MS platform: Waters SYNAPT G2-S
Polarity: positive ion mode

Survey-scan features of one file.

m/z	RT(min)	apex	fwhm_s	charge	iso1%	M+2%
230.102	1.26	1.8e3	20	-	-	-
269.111	1.26	1.6e3	15	-	-	-
229.032	1.26	1.3e3	40	-	-	-
142.098	1.26	1.1e3	20	-	-	-
167.082	1.26	9.6e2	23	-	-	-
205.070	1.26	9.2e2	31	-	-	-
203.150	1.26	3.1e2	16	-	-	-
137.060	1.34	1.6e3	24	-	-	-
185.092	1.34	1.4e3	23	-	-	-
156.139	1.34	1.3e3	13	-	-	-
173.044	1.34	9.6e2	15	-	-	-
234.044	1.34	7.1e2	20	-	-	-
144.993	1.34	5.8e2	40	-	-	-
182.045	1.40	1.2e3	12	-	-	-
237.019	1.40	1.0e3	13	-	-	-
283.081	1.40	6.0e2	21	-	-	-
136.049	1.40	5.2e2	20	-	-	-
197.057	1.40	4.0e2	20	-	-	-
401.140	1.40	2.7e2	24	-	-	-
148.040	1.47	1.5e3	16	-	-	-
124.991	1.47	8.6e2	12	-	-	-
359.038	1.47	7.8e2	16	-	-	-
215.054	1.47	4.1e2	31	-	-	-
279.095	1.53	1.8e3	85	-	-	-
186.056	1.53	1.1e3	16	-	-	-
167.032	1.53	1.0e3	28	-	-	-
365.045	1.53	1.0e3	13	-	-	-
159.065	1.53	6.7e2	13	-	-	-
159.957	1.53	5.4e2	33	-	-	-
182.996	1.53	4.6e2	24	-	-	-
243.043	1.61	1.4e3	12	-	-	-
152.009	1.61	1.3e3	12	-	-	-
113.964	1.61	1.1e3	53	-	-	-
242.046	1.61	1.0e3	23	-	-	-
195.912	1.61	8.7e2	40	-	-	-
215.104	1.61	8.7e2	23	-	-	-
137.023	1.61	6.1e2	16	-	-	-
195.076	1.67	1.8e3	12	-	-	-
244.062	1.73	1.8e3	15	-	-	-
213.088	1.73	1.8e3	16	-	-	-
